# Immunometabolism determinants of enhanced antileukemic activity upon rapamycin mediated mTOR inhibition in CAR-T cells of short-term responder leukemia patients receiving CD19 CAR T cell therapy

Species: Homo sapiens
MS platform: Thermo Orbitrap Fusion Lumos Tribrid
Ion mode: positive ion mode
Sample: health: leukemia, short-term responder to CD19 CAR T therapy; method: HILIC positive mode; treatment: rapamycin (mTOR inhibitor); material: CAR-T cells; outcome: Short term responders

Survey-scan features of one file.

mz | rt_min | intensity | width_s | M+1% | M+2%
264.0870 | 10.97 | 1.1e6 | 6 | - | -
737.7865 | 10.97 | 8.2e5 | 4 | 39 | -
102.1277 | 10.97 | 7.9e5 | 13 | - | -
129.1022 | 10.97 | 7.9e5 | 6 | - | -
152.0372 | 10.97 | 7.4e5 | 5 | - | -
451.1889 | 10.97 | 6.5e5 | 5 | - | -
369.2165 | 10.97 | 6.1e5 | 4 | - | -
126.1365 | 10.97 | 5.9e5 | 13 | - | -
711.2691 | 10.97 | 4.8e5 | 5 | - | -
238.5993 | 10.97 | 4.4e5 | 5 | - | -
225.0904 | 10.97 | 3.6e5 | 4 | - | -
342.1692 | 10.97 | 3.4e5 | 5 | - | -
88.0755 | 10.97 | 3.4e5 | 3 | - | -
502.1860 | 10.98 | 1.3e6 | 5 | - | -
475.1888 | 10.98 | 4.8e5 | 4 | - | -
148.0427 | 10.98 | 4.3e5 | 6 | - | -
242.0984 | 10.98 | 3.5e5 | 6 | - | -
344.1845 | 10.98 | 3.4e5 | 5 | - | -
127.0866 | 10.98 | 2.6e5 | 3 | - | -
83.0603 | 10.98 | 1.3e6 | 6 | - | -
473.1714 | 10.98 | 1.3e6 | 5 | - | -
515.1598 | 10.98 | 8.9e5 | 5 | - | -
279.0593 | 10.98 | 5.2e5 | 6 | - | -
629.2263 | 10.98 | 4.8e5 | 6 | - | -
178.2872 | 10.98 | 3.7e5 | 3 | - | -
81.0447 | 10.99 | 5.2e5 | 3 | - | -
319.1410 | 10.99 | 3.1e5 | 6 | - | -
235.0735 | 11.00 | 1.3e6 | 9 | - | -
104.0706 | 11.00 | 4.2e5 | 10 | - | -
523.1657 | 11.00 | 2.9e5 | 4 | - | -
105.9956 | 11.00 | 2.6e5 | 18 | - | -
781.2483 | 11.01 | 5.9e5 | 3 | 30 | -
80.1310 | 11.01 | 2.8e5 | 11 | - | -
202.2165 | 11.01 | 2.3e5 | 110 | - | -
543.1503 | 11.02 | 1.5e6 | 4 | 19 | -
257.0548 | 11.02 | 3.6e5 | 6 | - | -
95.0604 | 11.02 | 2.6e5 | 9 | - | -
625.1529 | 11.03 | 1.9e5 | 3 | - | -
457.1298 | 11.03 | 1.4e5 | 3 | - | -
479.1119 | 11.03 | 1.2e5 | 4 | - | -
83.0603 | 11.04 | 1.2e6 | 3 | - | -
351.0014 | 11.04 | 9.6e5 | 9 | 10 | -
274.0832 | 11.04 | 8.7e5 | 7 | 9 | -
447.0758 | 11.04 | 7.1e5 | 6 | 20 | 16
341.0283 | 11.04 | 2.3e5 | 11 | - | -
323.0625 | 11.04 | 2.1e5 | 6 | - | -
261.1310 | 11.04 | 1.8e5 | 38 | - | -
529.0787 | 11.04 | 1.8e5 | 6 | - | -
387.0549 | 11.04 | 1.5e5 | 6 | - | -
301.0344 | 11.04 | 1.3e5 | 10 | - | -
262.9815 | 11.05 | 7.2e5 | 48 | - | -
102.1277 | 11.05 | 7.0e5 | 9 | - | -
128.9534 | 11.05 | 3.7e5 | 2 | - | -
433.0045 | 11.05 | 3.7e5 | 9 | - | -
296.0653 | 11.05 | 3.6e5 | 5 | - | -
124.0869 | 11.05 | 3.5e5 | 5 | - | -
219.0312 | 11.05 | 3.3e5 | 11 | - | -
284.9725 | 11.05 | 2.0e5 | 12 | - | -
368.0472 | 11.05 | 1.3e5 | 10 | - | -
426.9877 | 11.06 | 1.7e5 | 17 | - | -
403.0288 | 11.06 | 1.1e5 | 9 | - | -
202.9693 | 11.07 | 1.6e5 | 17 | - | -
254.9829 | 11.07 | 1.3e5 | 9 | - | -
219.0411 | 11.07 | 1.3e5 | 5 | - | -
106.0862 | 11.08 | 4.4e5 | 5 | - | -
270.0019 | 11.08 | 4.3e5 | 11 | - | -
197.0591 | 11.08 | 3.2e5 | 6 | - | -
173.0785 | 11.08 | 2.4e5 | 40 | - | -
189.0048 | 11.08 | 1.5e5 | 14 | - | -
292.9600 | 11.08 | 1.2e5 | 14 | - | -
344.9845 | 11.09 | 4.9e5 | 25 | - | -
124.0869 | 11.09 | 4.3e5 | 4 | - | -
167.0229 | 11.09 | 1.7e5 | 16 | - | -
118.1226 | 11.10 | 1.4e6 | 6 | 8 | -
128.9535 | 11.10 | 4.7e5 | 3 | - | -
265.1773 | 11.10 | 1.5e5 | 78 | - | -
140.1046 | 11.11 | 1.7e5 | 29 | - | -
130.1590 | 11.12 | 3.8e5 | 36 | - | -
142.9481 | 11.12 | 2.0e5 | 8 | - | -
208.0751 | 11.14 | 4.9e5 | 4 | - | -
244.9541 | 11.14 | 2.3e5 | 20 | - | -
226.9880 | 11.14 | 2.2e5 | 21 | - | -
252.0390 | 11.14 | 1.5e5 | 5 | - | -
162.9978 | 11.14 | 1.2e5 | 17 | - | -
264.0971 | 11.15 | 4.3e5 | 5 | - | -
230.0572 | 11.15 | 2.5e5 | 4 | - | -
247.0040 | 11.15 | 1.3e5 | 37 | - | -
242.1152 | 11.16 | 1.1e6 | 5 | 8 | -
128.9535 | 11.17 | 5.2e5 | 4 | - | -
126.1365 | 11.18 | 3.5e5 | 63 | - | -
124.0869 | 11.19 | 4.7e5 | 5 | - | -
162.0087 | 11.19 | 3.2e5 | 21 | - | -
138.0914 | 11.19 | 1.2e5 | 123 | - | -
146.9804 | 11.20 | 1.5e6 | 31 | 7 | -
102.1277 | 11.20 | 6.6e5 | 4 | - | -
128.9535 | 11.20 | 5.7e5 | 17 | - | -
81.0447 | 11.20 | 5.2e5 | 27 | - | -
267.0092 | 11.20 | 1.4e5 | 32 | - | -
74.0964 | 11.21 | 1.4e6 | 25 | - | -
83.0604 | 11.21 | 1.3e6 | 5 | - | -
